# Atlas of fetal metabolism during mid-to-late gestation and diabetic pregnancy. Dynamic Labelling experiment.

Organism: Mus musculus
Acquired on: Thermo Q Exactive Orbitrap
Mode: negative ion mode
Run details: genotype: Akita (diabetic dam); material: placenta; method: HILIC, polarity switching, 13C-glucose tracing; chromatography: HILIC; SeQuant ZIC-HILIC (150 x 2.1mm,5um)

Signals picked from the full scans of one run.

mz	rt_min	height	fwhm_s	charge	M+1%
362.1011	5.69	3.5e4	16	-	-
228.9508	5.69	3.2e4	16	-	-
211.0821	5.69	3.0e4	16	-	-
232.0925	5.69	2.1e4	40	-	-
116.9616	5.69	1.3e4	43	-	-
96.9682	5.74	1.9e5	16	-	-
208.9843	5.74	1.7e5	23	-	-
228.9920	5.74	1.5e5	16	-	-
196.0634	5.74	1.3e5	16	-	-
136.9210	5.74	1.3e5	26	-	-
318.0594	5.74	1.2e5	19	-	-
174.8772	5.74	1.1e5	16	-	-
302.7791	5.74	1.0e5	16	-	-
134.8930	5.74	9.9e4	13	-	-
96.9205	5.74	9.2e4	10	-	-
208.9331	5.74	8.8e4	10	-	-
248.0528	5.74	8.7e4	16	-	-
135.0336	5.74	7.5e4	13	-	-
356.0152	5.74	7.3e4	13	-	-
132.8662	5.74	7.3e4	23	-	-
115.9471	5.74	7.2e4	16	-	-
98.9653	5.74	7.1e4	13	-	-
156.9059	5.74	7.0e4	19	-	-
239.9854	5.74	6.2e4	16	-	-
134.8633	5.74	4.1e4	26	-	-
118.9502	5.74	3.5e4	19	-	-
173.0804	5.74	3.1e4	26	-	-
258.0737	5.74	3.0e4	13	-	-
190.8906	5.74	2.4e4	16	-	-
134.0343	5.74	2.4e4	152	-	-
136.8615	5.74	2.2e4	26	-	-
312.7898	5.80	1.3e5	23	-	-
102.0181	5.80	1.0e5	35	-	-
230.8441	5.80	9.3e4	19	-	-
187.9870	5.80	7.3e4	16	-	-
304.7773	5.80	7.0e4	16	-	-
384.7243	5.80	6.5e4	16	-	-
272.8366	5.80	4.8e4	19	-	-
131.0446	5.80	4.2e4	19	-	-
274.8338	5.80	2.9e4	16	-	-
132.0650	5.80	2.5e4	23	-	-
189.9842	5.80	2.5e4	13	-	-
283.0799	5.80	2.0e4	13	-	-
282.9977	5.85	1.4e5	13	-	-
366.7582	5.85	7.0e4	13	-	-
191.0658	5.85	5.4e4	16	-	-
450.7011	5.85	4.4e4	16	-	-
376.0048	5.85	4.3e4	13	-	-
304.0650	5.85	3.5e4	13	-	-
116.9534	5.85	3.1e4	46	-	-
239.0582	5.85	1.7e4	129	-	-
342.8235	5.90	1.4e5	19	-	-
200.9402	5.90	1.2e5	31	-	-
222.0191	5.90	8.8e4	31	-	-
398.7897	5.90	8.3e4	16	-	-
498.7068	5.90	7.5e4	16	-	-
480.7352	5.90	6.8e4	13	-	-
392.7820	5.90	4.7e4	19	-	-
634.6203	5.90	4.6e4	13	-	-
178.9324	5.90	4.6e4	28	-	-
144.0649	5.90	4.5e4	16	-	-
144.0048	5.90	4.5e4	13	-	-
116.9620	5.90	3.9e4	54	-	-
256.0482	5.90	3.4e4	19	-	-
262.8765	5.90	3.2e4	16	-	-
94.9914	5.90	3.1e4	134	-	-
161.0074	5.90	2.5e4	19	-	-
441.8762	5.90	2.3e4	13	-	-
198.9903	5.90	1.9e4	13	-	-
512.6825	5.96	1.9e5	19	-	-
357.7926	5.96	1.7e5	24	-	-
260.8784	5.96	1.7e5	25	-	-
496.7089	5.96	1.6e5	16	-	-
278.8503	5.96	1.6e5	27	-	-
360.7954	5.96	1.6e5	21	-	-
432.7354	5.96	1.5e5	25	-	-
474.7271	5.96	1.1e5	16	-	-
436.7714	5.96	1.1e5	24	-	-
514.6807	5.96	9.8e4	16	-	-
320.8418	5.96	9.6e4	21	-	-
341.8185	5.96	9.3e4	21	-	-
416.7618	5.96	9.2e4	16	-	-
98.9470	5.96	8.0e4	39	-	-
552.6749	5.96	6.6e4	13	-	-
236.8473	5.96	6.5e4	24	-	-
359.7907	5.96	5.9e4	21	-	-
218.9124	5.96	5.4e4	27	-	-
568.6485	5.96	5.0e4	13	-	-
125.9582	5.96	5.0e4	13	-	-
423.7639	5.96	4.9e4	16	-	-
458.7534	5.96	4.6e4	13	-	-
476.7251	5.96	4.6e4	16	-	-
439.7377	5.96	4.4e4	19	-	-
236.8500	5.96	4.4e4	16	-	-
378.7673	5.96	4.3e4	19	-	-
296.8223	5.96	4.2e4	21	-	-
116.9536	5.96	4.2e4	18	-	-
174.9225	5.96	4.1e4	21	-	-
438.7693	5.96	4.0e4	24	-	-
287.8507	5.96	3.8e4	19	-	-
238.8963	5.96	3.7e4	19	-	-
317.8211	5.96	3.6e4	13	-	-
231.0197	5.96	3.3e4	31	-	-
303.9652	5.96	3.3e4	19	-	-
344.8215	5.96	3.3e4	13	-	-
401.7821	5.96	3.3e4	16	-	-
269.8788	5.96	3.3e4	13	-	-
256.8686	5.96	3.2e4	19	-	-
570.6457	5.96	3.0e4	13	-	-
77.9681	5.96	3.0e4	247	-	-
188.9014	5.96	2.9e4	21	-	-
236.8437	5.96	2.6e4	16	-	-
343.8165	5.96	2.5e4	13	-	-
359.9311	5.96	2.3e4	16	-	-
166.0601	5.96	2.1e4	16	-	-
99.0184	5.96	1.6e4	136	-	-
211.0474	6.01	1.6e5	16	-	-
141.0652	6.01	1.0e5	16	-	-
236.8723	6.01	6.7e4	24	-	-
236.8698	6.01	5.6e4	19	-	-
193.0701	6.01	4.8e4	16	-	-
138.0180	6.01	3.8e4	164	-	-
168.9528	6.01	2.3e4	13	-	-
158.9485	6.01	1.7e4	13	-	-
209.0286	6.06	6.9e4	16	-	-
234.0606	6.06	5.8e4	19	-	-
203.9068	6.06	5.5e4	27	-	-
72.9916	6.06	3.2e4	16	-	-
154.0605	6.06	2.7e4	16	-	-
96.0075	6.06	2.2e4	152	-	-
250.0918	6.12	1.5e5	15	-	-
416.8390	6.12	1.5e5	18	-	-
476.8024	6.12	1.4e5	21	-	-
514.7580	6.12	1.4e5	18	-	-
222.9610	6.12	1.3e5	17	-	-
206.1018	6.12	1.2e5	17	-	-
330.0593	6.12	1.0e5	15	-	-
286.1224	6.12	9.7e4	15	-	-
498.7844	6.12	8.3e4	18	-	-
434.8109	6.12	7.8e4	14	-	-
359.8680	6.12	7.6e4	14	-	-
306.0402	6.12	6.3e4	14	-	-
416.8776	6.12	6.1e4	11	-	-
344.8991	6.12	6.0e4	12	-	-
123.0046	6.12	5.7e4	14	-	-
516.7561	6.12	5.6e4	14	-	-
198.0160	6.12	5.5e4	12	-	-
538.8021	6.12	4.9e4	14	-	-
341.8573	6.12	4.7e4	14	-	-
266.0094	6.12	4.5e4	27	-	-
262.9153	6.12	4.3e4	14	-	-
460.8286	6.12	4.3e4	12	-	-
262.9538	6.12	4.2e4	12	-	-
174.9553	6.12	3.4e4	12	-	-
500.7827	6.12	3.4e4	12	-	-
400.8652	6.12	3.4e4	12	-	-
100.9631	6.12	2.8e4	19	-	-
432.8128	6.16	1.9e5	17	-	-
296.9769	6.16	1.6e5	14	-	-
116.0337	6.16	1.6e5	20	-	-
362.9484	6.16	1.6e5	14	-	-
438.8468	6.16	1.6e5	17	-	-
303.9018	6.16	1.5e5	14	-	-
362.0840	6.16	1.4e5	11	-	-
544.3056	6.16	1.1e5	11	-	-
97.0255	6.16	1.1e5	14	-	-
204.0863	6.16	1.0e5	17	-	-
185.0052	6.16	1.0e5	17	-	-
182.0033	6.16	8.8e4	17	-	-
287.9280	6.16	8.6e4	14	-	-
181.0466	6.16	8.5e4	11	-	-
516.8333	6.16	8.3e4	14	-	-
296.8997	6.16	8.1e4	14	-	-
340.8887	6.16	7.6e4	17	-	-
136.0154	6.16	7.6e4	17	-	-
144.9738	6.16	7.3e4	62	-	-
362.8709	6.16	7.3e4	14	-	-
440.9223	6.16	7.1e4	11	-	-
258.9441	6.16	6.9e4	14	-	-
332.8572	6.16	6.9e4	14	-	-
150.0156	6.16	6.8e4	14	-	-
181.9845	6.16	6.7e4	11	-	-
178.9710	6.16	6.6e4	17	-	-
478.8780	6.16	6.4e4	11	-	-
599.9512	6.16	6.2e4	11	-	-
281.0033	6.16	5.8e4	11	-	-
478.8003	6.16	5.4e4	14	-	-
278.9667	6.16	5.3e4	11	-	-
174.9998	6.16	5.2e4	14	-	-
576.7582	6.16	5.1e4	14	-	-
434.8882	6.16	5.1e4	11	-	-
422.8730	6.16	4.8e4	12	-	-
440.8446	6.16	4.4e4	12	-	-
418.8372	6.16	4.1e4	12	-	-
462.0399	6.16	4.1e4	11	-	-
403.8577	6.16	3.9e4	14	-	-
141.9532	6.16	3.8e4	15	-	-
280.9258	6.16	3.5e4	12	-	-
234.9378	6.16	3.2e4	12	-	-
621.0688	6.16	3.0e4	11	-	-
